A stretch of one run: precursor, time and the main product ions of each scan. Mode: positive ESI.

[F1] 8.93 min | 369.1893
97.0690:32% / 105.0699:25% / 137.0598:37% / 165.0907:24% / 177.0856:32% / 183.0645:31% / 197.0814:23% / 237.1099:25% / 367.1831:39% / 369.1877:100%

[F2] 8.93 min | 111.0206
78.9994:24% / 83.9972:8% / 88.0047:82% / 89.0026:22% / 97.0104:100% / 98.0052:26% / 100.0132:13% / 101.0100:5% / 106.0152:34% / 109.0205:13%

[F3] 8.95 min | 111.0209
78.9993:24% / 79.9969:7% / 83.9980:10% / 88.0042:100% / 89.0024:9% / 97.0106:80% / 98.0056:24% / 100.0121:16% / 106.0151:39% / 109.0190:15%

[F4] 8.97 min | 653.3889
97.0656:10% / 123.0416:12% / 137.0556:10% / 255.1199:11% / 269.1326:7% / 325.1641:8% / 345.1478:9% / 351.1828:7% / 651.3300:9% / 653.3871:100%

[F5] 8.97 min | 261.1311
79.0552:9% / 116.9721:8% / 123.0801:12% / 127.1147:12% / 141.1278:9% / 162.9767:7% / 189.0203:7% / 203.9963:9% / 243.1133:10% / 261.1303:100%

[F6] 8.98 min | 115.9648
75.9247:12% / 97.0615:13% / 115.9641:100%

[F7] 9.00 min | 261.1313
91.9401:6% / 95.0865:9% / 107.0669:6% / 109.0282:9% / 117.0526:6% / 121.1058:6% / 155.0993:6% / 199.0611:7% / 233.0358:7% / 261.1310:100%

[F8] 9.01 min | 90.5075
78.9962:8% / 79.9968:14% / 84.9473:12% / 88.0048:100%

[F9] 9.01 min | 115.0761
100.0062:100% / 102.9444:66%

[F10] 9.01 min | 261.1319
121.0989:5% / 141.0965:5% / 148.0291:7% / 163.1449:6% / 174.0931:5% / 174.9927:6% / 197.1557:5% / 205.0033:5% / 236.8841:5% / 261.1298:100%

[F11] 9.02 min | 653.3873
123.0806:10% / 137.0594:8% / 195.1077:10% / 197.0781:11% / 209.0783:9% / 237.1081:12% / 345.1488:9% / 365.1942:8% / 407.2434:9% / 653.3888:100%

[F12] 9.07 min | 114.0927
81.9943:13% / 85.9909:10% / 86.1026:10% / 90.0016:22% / 94.9999:22% / 97.0080:15% / 97.0674:12% / 99.0099:10% / 114.0913:100%

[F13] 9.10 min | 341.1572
137.0572:19% / 157.0866:18% / 165.0906:17% / 183.0634:23% / 267.1213:18% / 283.1493:22% / 339.1489:31% / 339.3161:19% / 339.3462:17% / 341.1525:100%

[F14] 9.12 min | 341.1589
93.0715:30% / 97.0677:34% / 123.0814:41% / 125.0220:25% / 181.0814:36% / 193.0794:25% / 196.0693:30% / 255.1203:29% / 339.1417:51% / 341.1615:100%

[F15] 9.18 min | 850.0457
123.0420:8% / 195.1046:6% / 245.9354:7% / 248.9165:6% / 543.9623:8% / 563.9764:6% / 675.9769:9% / 808.0005:100% / 809.0078:11% / 850.0574:12%

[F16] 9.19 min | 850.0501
123.0428:10% / 137.0573:13% / 227.9244:9% / 228.9119:12% / 245.9357:10% / 271.1155:8% / 675.9814:15% / 807.9992:100% / 809.0040:21% / 850.0487:9%

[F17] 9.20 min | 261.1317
124.0820:18% / 146.0589:9% / 150.1360:8% / 162.9702:11% / 163.0777:11% / 183.1026:18% / 201.0421:9% / 210.8848:12% / 244.1232:9% / 261.1341:100%

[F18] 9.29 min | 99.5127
78.9976:38% / 83.0856:41% / 88.0044:100% / 89.0089:25% / 96.9687:18% / 97.0102:73% / 98.0089:93%

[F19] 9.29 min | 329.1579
81.0704:22% / 99.0425:16% / 101.0609:21% / 113.0607:24% / 123.0435:19% / 183.0641:27% / 255.1191:16% / 263.8990:25% / 327.1490:25% / 329.1611:100%

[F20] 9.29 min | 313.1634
97.0639:23% / 111.0781:29% / 123.0415:51% / 123.0817:22% / 181.0852:51% / 209.0139:17% / 225.0450:23% / 311.1477:31% / 311.1739:21% / 313.1610:100%

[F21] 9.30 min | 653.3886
123.0437:17% / 137.0554:8% / 195.1031:9% / 211.0950:8% / 279.1330:5% / 284.2671:6% / 329.1562:6% / 330.1648:6% / 651.3397:11% / 653.3872:100%

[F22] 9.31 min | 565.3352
97.0626:11% / 137.0995:7% / 139.0764:7% / 151.1500:7% / 211.1010:9% / 282.2852:7% / 299.3178:12% / 310.3034:7% / 563.4086:7% / 565.3359:100%

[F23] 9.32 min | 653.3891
123.0419:15% / 123.0823:9% / 135.0791:8% / 197.0784:8% / 209.0763:11% / 237.1071:8% / 283.2680:9% / 293.1696:17% / 329.1625:9% / 653.3898:100%

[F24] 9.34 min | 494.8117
97.0677:40% / 195.0982:59% / 318.7899:41% / 381.8010:42% / 407.2455:40% / 426.7959:40% / 489.8047:100% / 493.2282:40% / 493.2919:57% / 493.3066:69%

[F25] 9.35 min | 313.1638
109.0999:17% / 123.0440:39% / 123.0800:47% / 139.0703:22% / 141.0948:21% / 169.0887:16% / 223.0635:15% / 279.1150:20% / 311.1483:55% / 313.1630:100%

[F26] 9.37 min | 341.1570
97.0636:26% / 109.0659:33% / 113.0643:31% / 122.1032:17% / 137.0605:36% / 141.0921:26% / 180.1478:17% / 181.0824:22% / 321.2810:20% / 341.1608:100%

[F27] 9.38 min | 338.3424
83.0878:27% / 93.0703:24% / 114.0915:25% / 123.0396:39% / 164.0795:27% / 223.0922:25% / 226.2179:32% / 277.1407:42% / 279.1179:23% / 338.3455:100%

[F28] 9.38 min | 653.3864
112.0494:7% / 121.1022:5% / 127.0754:6% / 139.0774:5% / 237.1119:8% / 293.1371:7% / 313.1704:6% / 329.1603:7% / 651.3279:6% / 653.3919:100%

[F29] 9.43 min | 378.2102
97.0679:52% / 101.0616:78% / 109.0677:100% / 110.0725:46% / 115.0749:91% / 121.1019:94% / 123.0793:57% / 135.1191:69% / 143.0719:46% / 209.1258:53%

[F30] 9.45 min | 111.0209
78.9992:24% / 79.9973:8% / 83.9978:10% / 88.0044:100% / 89.0028:18% / 97.0098:94% / 98.0054:28% / 100.0129:13% / 106.0152:42% / 109.0186:16%

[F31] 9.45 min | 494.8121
80.0249:35% / 123.0832:34% / 153.0541:41% / 251.1304:44% / 281.1376:33% / 318.7925:56% / 381.8001:82% / 426.8036:44% / 489.8035:59% / 493.2320:100%

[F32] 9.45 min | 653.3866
99.0441:6% / 119.0836:11% / 124.0873:9% / 177.0884:7% / 179.0645:9% / 283.2649:9% / 329.1569:14% / 345.1550:7% / 651.3331:13% / 653.3870:100%

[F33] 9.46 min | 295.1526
83.0852:31% / 107.0849:25% / 109.1028:23% / 123.0800:33% / 179.0689:23% / 237.1052:33% / 279.2306:23% / 283.0293:25% / 293.1689:33% / 295.1503:100%

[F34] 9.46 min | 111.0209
79.0004:26% / 83.9985:8% / 88.0042:100% / 89.0023:19% / 97.0102:77% / 98.0060:15% / 100.0156:7% / 101.0109:6% / 106.0147:30% / 109.0204:7%

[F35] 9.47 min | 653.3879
111.0436:5% / 111.0797:5% / 123.0414:10% / 123.0799:6% / 255.1242:6% / 271.1528:7% / 329.1624:11% / 339.1383:7% / 651.3635:6% / 653.3893:100%

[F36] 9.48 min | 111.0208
78.9999:39% / 83.9980:6% / 88.0049:100% / 89.0018:19% / 97.0108:87% / 98.0038:25% / 100.0135:18% / 106.0155:52% / 107.0137:6% / 109.0188:14%

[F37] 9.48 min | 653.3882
97.0647:6% / 101.0653:5% / 111.0442:5% / 174.9903:5% / 255.1240:7% / 329.1620:6% / 650.3420:5% / 651.3066:7% / 651.3474:7% / 653.3853:100%

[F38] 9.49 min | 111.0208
78.9991:27% / 88.0047:90% / 89.0029:24% / 97.0100:100% / 98.0051:23% / 100.0142:10% / 101.0099:9% / 106.0153:38% / 109.0203:8% / 111.0201:7%

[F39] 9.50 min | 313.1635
95.0859:27% / 107.0827:22% / 115.0772:21% / 119.0847:22% / 123.0404:26% / 123.0822:20% / 209.0784:19% / 311.1466:23% / 311.1950:21% / 313.1622:100%

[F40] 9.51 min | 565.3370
97.0634:8% / 123.0806:7% / 127.0752:6% / 155.1088:6% / 179.1071:7% / 193.0865:7% / 282.2805:11% / 310.3091:11% / 563.2667:9% / 565.3348:100%

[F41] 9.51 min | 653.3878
109.0651:7% / 111.0410:8% / 123.0442:14% / 181.0887:7% / 193.0045:6% / 197.0832:8% / 329.1650:7% / 651.3089:7% / 651.3706:9% / 653.3865:100%

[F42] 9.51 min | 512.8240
113.0683:30% / 197.0828:46% / 237.1128:31% / 251.1299:29% / 254.2476:96% / 281.2999:32% / 282.2802:100% / 283.2810:38% / 300.3161:29% / 511.2682:39%

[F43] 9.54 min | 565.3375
113.0587:11% / 137.0615:9% / 149.0972:8% / 195.0991:8% / 199.0921:7% / 282.2806:17% / 323.1521:9% / 562.4171:8% / 563.2503:7% / 565.3366:100%

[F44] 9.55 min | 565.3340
95.0836:8% / 97.0660:11% / 111.0835:6% / 123.0439:7% / 123.0844:9% / 271.0579:6% / 299.3089:7% / 310.3181:12% / 327.3398:7% / 565.3364:100%

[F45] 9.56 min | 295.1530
109.1018:27% / 135.0457:22% / 147.0380:22% / 179.0709:23% / 181.0843:27% / 235.0949:44% / 293.1402:38% / 293.1735:64% / 293.2126:23% / 295.1495:100%

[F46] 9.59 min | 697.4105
105.0004:10% / 115.0711:11% / 123.0435:8% / 137.0576:8% / 183.0606:8% / 237.1164:9% / 255.1211:11% / 311.2955:25% / 429.3030:9% / 697.4150:100%

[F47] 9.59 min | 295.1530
83.0110:22% / 107.0858:30% / 111.0821:23% / 123.0835:27% / 229.9541:20% / 235.1375:20% / 237.1111:29% / 293.1377:33% / 293.1710:41% / 295.1555:100%

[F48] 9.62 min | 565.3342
97.0631:7% / 101.0585:10% / 111.1166:7% / 123.0799:7% / 158.9599:7% / 199.0600:6% / 282.2807:11% / 310.3031:8% / 563.2709:8% / 565.3345:100%

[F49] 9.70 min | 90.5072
78.9989:92% / 84.9465:34% / 88.0057:100% / 89.0021:21%

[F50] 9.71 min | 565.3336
85.0639:9% / 101.0630:11% / 123.0438:11% / 131.0702:10% / 282.2799:10% / 311.3185:16% / 331.1358:14% / 415.1982:10% / 563.2977:10% / 565.3361:100%

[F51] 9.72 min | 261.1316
103.0388:7% / 144.0732:9% / 180.9949:9% / 183.0914:9% / 196.9798:8% / 210.9930:8% / 220.9901:8% / 231.0088:8% / 240.8760:9% / 261.1307:100%

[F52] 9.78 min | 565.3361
97.0647:6% / 125.1012:6% / 139.0744:7% / 281.1751:6% / 282.2756:11% / 293.1380:6% / 299.3059:6% / 310.3105:11% / 524.4135:6% / 565.3367:100%

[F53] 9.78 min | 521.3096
81.0711:9% / 95.0862:16% / 97.1032:9% / 109.1025:16% / 111.1187:10% / 113.0590:12% / 123.0818:17% / 179.1116:9% / 519.3766:10% / 521.3104:100%

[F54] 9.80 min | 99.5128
83.0866:17% / 88.0036:25% / 89.0024:33% / 97.0092:100% / 98.0056:19%

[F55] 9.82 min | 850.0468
137.0579:5% / 228.9093:8% / 237.1082:6% / 245.9326:10% / 248.9159:7% / 319.9363:10% / 675.9783:12% / 808.0003:100% / 809.0045:17% / 850.0572:8%

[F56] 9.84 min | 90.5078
78.9979:22% / 88.0043:100%

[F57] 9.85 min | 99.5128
79.9967:29% / 83.0850:8% / 83.9988:12% / 88.0041:100% / 89.0028:27% / 92.9479:12% / 97.0113:44% / 98.0059:31%

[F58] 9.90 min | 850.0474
154.9969:8% / 167.9397:6% / 227.9261:11% / 245.9355:8% / 319.9378:10% / 675.9830:19% / 807.9988:100% / 808.9977:12% / 810.0089:8% / 850.0549:8%

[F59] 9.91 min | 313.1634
95.0854:21% / 99.0459:29% / 109.0671:34% / 121.0997:34% / 123.0421:40% / 181.0867:34% / 193.0821:25% / 207.0351:24% / 255.1223:25% / 313.1595:100%

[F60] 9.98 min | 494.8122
109.0649:54% / 155.1061:35% / 211.0955:30% / 215.7893:70% / 233.7985:30% / 274.8028:31% / 381.8035:64% / 426.7976:47% / 471.8015:48% / 489.8082:100%

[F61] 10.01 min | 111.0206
78.9994:34% / 83.9966:11% / 88.0048:71% / 89.0026:21% / 97.0100:100% / 98.0073:23% / 100.0135:21% / 106.0154:33% / 107.0134:8% / 109.0200:11%

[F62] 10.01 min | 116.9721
76.9322:100% / 84.9394:45% / 98.0694:41% / 100.0785:46% / 116.9703:71%

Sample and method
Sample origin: Eggerthella lenta
Instrument: maXis
Preparation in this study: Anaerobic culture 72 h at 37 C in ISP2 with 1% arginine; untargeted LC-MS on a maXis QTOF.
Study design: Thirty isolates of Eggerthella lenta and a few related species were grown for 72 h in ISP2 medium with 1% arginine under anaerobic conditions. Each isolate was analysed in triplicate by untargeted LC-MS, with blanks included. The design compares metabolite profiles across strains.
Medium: ISP2 with 1% arginine
Time: 72 h
Strain: 22C
Method: maXis
Setting: anaerobic, 37 C
Title: UCSF E lenta cultures of 30 isolates
